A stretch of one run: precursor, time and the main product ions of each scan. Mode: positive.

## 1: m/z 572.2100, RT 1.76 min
523.612	5
171.029	16
165.090	7
154.021	8
153.018	100
137.059	20
133.065	17
127.039	6
78.935	3

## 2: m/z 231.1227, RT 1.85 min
231.123	6
175.096	15
157.086	15
139.075	8
129.091	4
121.065	5
111.081	42
95.086	4
93.070	4
87.081	2
83.086	100
69.070	15
57.034	15
55.055	13

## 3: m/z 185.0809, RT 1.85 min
185.081	100
154.062	2
153.055	8
139.075	16
134.919	2
125.060	22
117.980	3
111.081	2
111.044	1
109.065	1
97.065	1
81.070	2
79.055	5
79.022	2
67.055	1
61.011	1

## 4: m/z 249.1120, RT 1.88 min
249.112	100
234.088	5
231.101	19
221.117	7
219.101	5
216.078	11
204.078	35
203.070	5
199.075	10
198.067	6
189.091	28
188.080	6
187.075	54
175.075	6
173.059	7
171.080	17
170.072	9
169.076	5
161.096	25
159.080	77
157.065	17
145.064	7
144.057	6
143.085	8
141.069	6
131.085	35
129.070	22
128.062	6

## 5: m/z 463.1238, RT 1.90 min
446.263	5
293.101	4
276.095	2
275.091	21
249.076	2
247.096	16
244.072	2
236.068	2
232.073	5
223.097	2
221.081	4
217.049	2
216.078	2
211.060	2
204.078	2
183.065	2
154.022	4
153.018	100
63.886	5

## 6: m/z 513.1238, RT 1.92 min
185.081	100
184.073	14
170.057	5
169.050	15
154.062	11
153.054	56
125.060	6

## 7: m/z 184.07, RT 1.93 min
184.073	4
170.056	7
169.049	66
154.062	36
153.055	100
141.054	8
139.039	3
125.060	48
123.044	2
113.964	2
110.037	5
109.029	4

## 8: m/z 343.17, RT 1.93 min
312.131	6
311.127	13
297.108	5
296.104	11
281.110	5
280.105	50
279.101	100
267.102	3
265.083	2
264.078	4
252.110	18
251.106	49
248.083	3

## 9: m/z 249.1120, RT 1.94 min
249.112	100
231.102	20
226.953	5
219.102	7
217.085	4
216.077	12
205.084	6
204.078	45
199.075	6
189.091	29
188.925	15
188.080	4
187.075	55
174.067	4
171.080	22
170.914	4
170.072	5
169.076	5
161.096	26
160.085	4
159.080	79
157.065	18
145.065	5
144.057	7
143.086	7
141.070	4
131.086	29
129.070	24

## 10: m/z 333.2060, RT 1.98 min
333.206	33
315.194	32
263.163	10
251.179	29
236.156	9
223.149	9
222.140	10
215.107	12
213.127	39
211.148	11
209.132	46
199.112	9
197.133	29
195.116	47
189.128	12
187.112	29
185.132	100
183.117	12
173.096	10
171.117	34
169.101	11
151.075	13
147.080	22
131.085	9
107.086	10
95.086	46
83.050	10
81.070	24

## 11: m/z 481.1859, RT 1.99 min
297.112	6
285.112	6
267.103	2
265.086	10
161.059	2
153.018	8
151.039	3
138.063	3
137.060	100
114.091	9

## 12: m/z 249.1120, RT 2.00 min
249.112	100
231.101	22
219.102	4
216.078	11
205.083	3
204.078	38
203.070	9
199.075	9
189.091	22
188.925	11
187.075	58
175.075	8
171.080	16
170.072	9
161.096	24
159.080	75
157.065	14
145.065	5
144.057	5
143.085	10
141.070	4
133.101	3
133.065	5
131.085	33
129.070	23
128.062	5
119.086	3
117.070	3

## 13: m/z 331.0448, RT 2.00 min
331.044	54
317.024	3
316.021	52
300.997	2
300.023	8
299.018	100
271.023	15
253.012	2

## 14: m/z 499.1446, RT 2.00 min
474.813	3
185.081	11
184.073	5
171.029	6
169.050	6
153.054	4
153.018	100
127.039	9
109.028	4
81.034	6

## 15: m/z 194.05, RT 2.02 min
194.053	99
179.029	7
178.026	42
177.055	6
166.058	4
165.055	20
150.063	2
149.060	14
145.028	5
138.063	3
137.060	18
134.032	15
133.028	100

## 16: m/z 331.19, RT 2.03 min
331.190	3
317.024	6
316.021	51
300.998	3
300.023	13
299.019	100
285.184	2
273.148	8
271.023	17
267.174	2
151.075	4
145.101	2
143.085	2
137.059	4
105.070	3
65.064	2

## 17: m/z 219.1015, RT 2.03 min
219.102	46
202.095	3
201.091	42
192.962	4
191.106	5
190.094	8
189.091	100
188.082	3
187.075	3
186.067	13
175.075	14
174.068	50
170.073	5
169.065	15
163.075	3
161.096	4
160.052	3
159.080	31
158.073	7
157.065	19
150.951	3
144.057	3
141.070	19
137.060	2
134.956	3
131.086	29
131.049	3
129.070	18

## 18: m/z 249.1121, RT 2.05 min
249.112	100
231.101	22
221.117	8
219.101	6
216.078	13
205.085	6
204.078	36
203.070	6
199.075	9
198.068	5
189.091	30
188.081	5
187.075	56
175.075	6
173.059	8
171.080	17
170.072	7
169.076	7
161.096	24
159.080	75
157.065	18
145.065	8
144.057	6
143.086	8
141.070	6
131.086	33
129.070	21
128.062	6

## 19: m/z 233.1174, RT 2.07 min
233.117	100
218.093	10
205.086	19
202.094	8
201.091	87
192.078	35
191.070	8
186.067	8
183.078	6
177.054	10
174.099	5
173.096	66
173.060	13
172.087	4
171.080	10
169.064	20
167.070	4
159.079	4
158.072	28
155.085	11
145.101	17
145.065	40
144.057	9
143.085	11
141.070	21
131.049	5
117.070	9
79.054	4

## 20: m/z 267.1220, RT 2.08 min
250.115	4
249.112	100
231.103	20
222.911	4
221.116	5
219.102	16
204.078	20
199.076	4
189.091	26
187.076	47
171.080	7
169.075	6
161.096	23
159.081	55
157.065	8
145.065	5
131.086	16
129.070	4
74.091	4
67.004	4
60.051	3
56.942	4

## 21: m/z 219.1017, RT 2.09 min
219.101	44
202.095	3
201.091	40
191.106	6
191.070	3
190.095	7
189.091	100
188.083	3
187.075	10
186.067	14
175.075	12
174.067	46
170.072	6
169.065	13
161.096	3
160.052	3
159.080	35
158.072	8
157.065	21
145.065	3
144.057	5
141.070	21
137.059	3
131.085	31
131.049	3
129.070	15
107.049	4
91.054	3

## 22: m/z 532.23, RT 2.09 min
250.115	27
249.112	100
231.101	4
221.117	2
219.101	6
204.078	4
189.091	5
188.078	3
187.075	14
167.070	8
161.096	3
159.080	11
131.085	3

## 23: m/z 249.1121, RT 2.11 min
249.112	100
231.101	24
221.116	9
219.100	5
218.093	6
216.078	14
205.085	5
204.078	34
203.070	7
199.075	10
198.067	6
189.091	28
187.075	59
173.060	6
171.080	15
170.072	8
169.076	8
161.096	26
159.080	77
157.065	18
153.069	4
146.072	5
145.065	6
144.057	6
143.085	10
141.070	6
131.085	33
129.070	19

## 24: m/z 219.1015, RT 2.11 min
219.101	37
202.094	12
201.091	39
191.108	5
190.094	25
189.091	100
188.083	4
187.072	4
186.067	14
175.073	17
174.067	52
170.071	8
169.064	15
161.096	4
160.084	7
160.052	3
159.080	30
158.072	10
157.065	21
144.057	3
142.073	4
141.070	19
137.060	3
132.089	6
131.085	30
131.049	4
130.073	3
129.070	18

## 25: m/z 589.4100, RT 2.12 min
589.412	100
210.784	1
119.055	1

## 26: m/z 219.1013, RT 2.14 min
219.101	42
202.094	4
201.091	39
191.107	6
191.071	2
190.094	8
189.091	100
188.083	3
187.075	3
186.067	12
175.075	12
174.067	46
170.072	5
169.064	14
163.075	3
161.096	4
159.080	27
158.072	6
157.065	16
156.074	2
144.057	3
141.070	15
137.059	3
131.086	27
131.049	2
129.070	14
115.054	2

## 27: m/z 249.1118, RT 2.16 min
249.112	100
231.101	22
221.117	6
219.101	5
216.078	12
206.094	5
204.078	37
203.070	6
199.075	9
189.091	27
188.081	5
187.075	55
175.075	5
174.067	5
173.059	8
171.080	16
170.072	8
169.077	8
161.096	19
159.080	70
157.065	16
146.072	5
145.065	6
144.057	5
143.086	10
141.070	5
131.085	37
129.070	19

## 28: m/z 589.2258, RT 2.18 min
589.225	85
443.166	11
322.724	7
112.094	5
63.989	100

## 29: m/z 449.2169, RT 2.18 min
287.124	11
287.055	15
267.122	7
195.101	10
193.086	47
178.094	7
177.091	100
167.070	13
161.059	5
151.075	5
133.064	2

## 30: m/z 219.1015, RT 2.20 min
219.101	41
202.095	3
201.091	45
192.962	7
191.107	6
190.094	8
189.091	100
188.083	3
187.075	4
186.067	15
175.075	14
174.067	47
170.073	6
169.064	13
161.096	4
159.080	28
158.072	6
157.065	22
152.967	3
150.951	4
144.057	4
141.070	17
134.956	5
131.085	29
129.070	14

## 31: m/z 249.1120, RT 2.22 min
249.112	100
231.101	25
221.117	8
219.101	5
218.094	5
216.078	16
205.084	5
204.078	35
203.070	7
199.075	10
198.068	7
189.091	32
187.075	61
173.059	7
172.052	5
171.080	22
170.072	9
169.076	8
161.096	25
159.080	88
157.064	19
145.065	8
144.057	8
143.085	9
141.069	6
131.085	37
129.070	24
128.062	5

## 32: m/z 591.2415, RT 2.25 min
591.241	100
576.218	3
574.360	3
573.362	41
471.189	2
445.183	14
334.157	2
261.112	2
257.100	7
190.058	2
189.052	8
153.019	2
119.978	2
81.958	1
55.935	1

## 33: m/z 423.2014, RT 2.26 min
219.102	4
193.086	10
187.075	5
181.086	5
168.076	11
167.070	100
163.075	9
161.060	10
153.054	2
137.060	5
133.065	2
131.049	6
114.091	4
107.049	7

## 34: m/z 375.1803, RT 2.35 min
246.051	2
245.047	14
228.159	2
193.085	5
175.076	2
168.074	3
167.070	52
163.075	35
151.075	4
151.039	2
147.045	3
138.063	2
137.060	100
135.081	5
133.065	8
131.049	19
114.091	31
107.049	4
96.081	2
69.070	3

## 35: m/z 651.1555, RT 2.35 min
275.092	6
185.080	8
184.073	14
171.029	7
169.049	10
154.022	2
153.018	100
127.039	7
97.029	2

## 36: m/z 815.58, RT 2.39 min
815.582	93
814.579	100

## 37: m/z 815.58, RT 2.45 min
815.581	100
258.872	1
192.985	1
106.875	1
103.851	1
82.080	1
80.057	1

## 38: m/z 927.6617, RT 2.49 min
927.661	100

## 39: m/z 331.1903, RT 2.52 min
313.180	28
299.018	9
295.170	12
285.184	13
249.163	14
239.179	26
229.122	14
225.129	9
215.106	26
213.128	43
211.112	70
209.133	7
201.127	22
198.104	12
197.133	14
197.096	22
195.117	19
187.111	18
183.117	70
175.075	8
173.132	14
171.117	13
169.101	10
159.117	8
147.080	100
114.092	9
95.086	11
83.050	16

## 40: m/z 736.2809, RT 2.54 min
401.123	11
249.112	13
231.101	6
154.022	3
153.018	100
85.029	4
71.050	4

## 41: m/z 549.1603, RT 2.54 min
208.068	5
207.065	100
182.053	2
181.049	55
176.042	3
175.039	61
147.044	12
119.049	6
114.091	2
97.029	5

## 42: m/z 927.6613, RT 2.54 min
927.661	100

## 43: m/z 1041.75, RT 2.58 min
1041.748	100
1040.746	87

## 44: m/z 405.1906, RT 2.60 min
219.101	3
193.086	16
187.075	2
181.086	4
168.074	5
167.070	100
163.075	14
161.059	11
151.075	3
137.059	2
133.065	6
131.049	9
114.091	7
107.049	8
105.070	3

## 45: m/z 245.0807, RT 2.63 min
245.081	100
228.073	1
227.070	19
218.089	2
217.086	28
216.078	2
215.069	1
214.062	6
213.055	2
199.075	7
194.941	1
187.039	8
185.060	1
184.052	1
183.081	2
181.064	2
176.045	1
175.039	10
171.080	8
163.039	1
153.069	1
147.044	1
143.085	5
64.047	3
64.043	1
55.055	1

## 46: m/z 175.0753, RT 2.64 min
175.075	57
165.054	2
160.052	17
148.084	5
147.080	100
145.065	3
135.080	5
133.101	2
133.064	3
132.958	2
132.057	22
129.070	4
119.086	16
119.049	3
117.070	22
115.054	10
107.049	9
105.070	4
92.058	2
91.055	65
64.045	4
64.041	4

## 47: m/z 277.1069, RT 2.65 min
277.107	100
262.083	6
249.112	5
232.104	5
231.101	64
217.082	3
216.078	42
204.077	4
203.070	7
199.075	12
198.067	16
189.091	4
188.083	3
187.075	10
175.075	3
173.096	5
171.080	21
170.072	41
169.064	4
159.080	7
158.073	4
157.064	4
153.070	5
143.085	9
141.069	4
129.070	5
128.062	4
64.077	4

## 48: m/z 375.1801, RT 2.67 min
193.086	5
189.091	3
187.075	3
175.075	5
167.070	39
163.075	30
161.059	3
151.075	8
138.063	4
137.060	100
135.080	8
133.065	5
131.049	16
114.091	4
107.049	6
105.070	2
103.054	4

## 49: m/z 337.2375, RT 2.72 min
319.226	42
301.216	22
289.217	13
283.206	8
271.206	9
231.174	17
203.143	9
199.149	9
189.128	8
177.128	7
175.112	21
173.132	16
163.112	8
161.096	9
157.100	7
149.096	21
147.117	17
135.117	9
135.081	100
133.101	18
121.101	17
119.086	22
109.102	17
107.086	25
95.086	26
93.070	8
81.070	18
69.071	9

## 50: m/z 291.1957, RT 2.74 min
291.194	12
273.185	21
255.174	19
232.178	8
231.174	100
213.163	10
205.122	4
175.111	6
163.112	4
111.081	7
107.086	5
105.070	4

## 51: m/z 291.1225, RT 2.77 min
291.122	32
273.184	3
250.115	7
249.111	100
232.104	5
231.174	14
231.101	71
221.116	6
219.101	4
217.085	5
216.078	25
204.078	11
199.074	10
198.067	11
189.090	13
188.080	3
187.075	25
173.060	4
171.080	14
170.072	19
169.064	3
161.095	6
159.080	20
157.064	5
145.064	4
143.085	5
131.085	8
129.070	4

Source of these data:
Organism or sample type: Euphorbiaceae
Instrument: Q-Exactive Plus
Preparation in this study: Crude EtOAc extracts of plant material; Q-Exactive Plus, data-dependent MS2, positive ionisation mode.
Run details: material: plant crude extract; extract: ethyl acetate; setting: New Caledonia; method: Q-Exactive Plus, ddMS2, positive mode
Dataset: New Caledonian Euphorbiaceae part1
Keywords: euphorbiaceae, new-caledonia
